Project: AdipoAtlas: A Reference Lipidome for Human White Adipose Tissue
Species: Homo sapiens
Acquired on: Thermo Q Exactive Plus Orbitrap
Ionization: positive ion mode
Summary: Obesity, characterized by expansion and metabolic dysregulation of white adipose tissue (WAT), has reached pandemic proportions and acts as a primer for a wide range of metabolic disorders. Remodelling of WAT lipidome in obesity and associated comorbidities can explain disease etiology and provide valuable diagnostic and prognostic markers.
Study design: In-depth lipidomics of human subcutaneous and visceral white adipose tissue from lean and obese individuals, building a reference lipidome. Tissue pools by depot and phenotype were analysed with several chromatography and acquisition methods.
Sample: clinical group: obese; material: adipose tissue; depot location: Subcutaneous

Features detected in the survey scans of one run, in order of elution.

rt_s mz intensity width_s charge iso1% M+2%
434 541.334 3.5e5 44 - - -
434 544.692 2.3e5 17 3 61 -
434 807.519 3.2e5 15 2 105 -
434 153.064 2.2e5 42 - - -
435 540.331 1.9e6 47 2 58 -
435 233.915 2.7e5 33 1 26 -
436 214.085 4.6e5 9 - - -
436 170.129 4.5e5 50 1 12 -
437 588.384 3.2e5 17 - - -
437 205.994 2.3e5 61 - - -
441 650.440 6.4e5 7 1 31 -
441 427.327 5.7e5 8 2 54 -
442 210.059 8.7e5 72 - - -
442 573.708 4.7e5 13 3 80 -
442 838.686 3.7e5 7 1 24 -
442 851.545 2.1e5 19 1 59 -
443 788.672 4.0e5 8 - - -
444 574.377 2.1e5 10 - - -
444 496.304 4.2e5 16 1 18 -
445 204.134 1.0e6 6 1 8 -
445 787.669 9.5e5 8 - - -
445 803.701 2.7e5 10 1 53 -
445 226.116 2.6e5 6 - - -
445 759.638 2.4e5 9 1 42 -
445 791.691 2.1e5 9 1 22 -
446 184.145 6.1e5 52 - - -
446 818.720 2.0e5 8 - - -
447 789.685 1.7e6 9 1 49 -
447 564.821 2.0e5 11 2 60 -
448 588.718 3.0e5 12 - - -
448 731.606 4.7e5 9 - - -
448 563.347 4.1e5 31 - - -
449 761.653 1.3e6 7 1 44 10
449 839.701 5.0e5 9 1 63 -
449 184.073 3.2e5 2 - - -
450 732.610 2.0e5 9 - - -
450 849.624 6.3e5 7 1 53 -
451 214.084 5.6e5 15 - - -
451 232.120 3.9e5 39 - - -
452 184.073 6.3e5 3 - - -
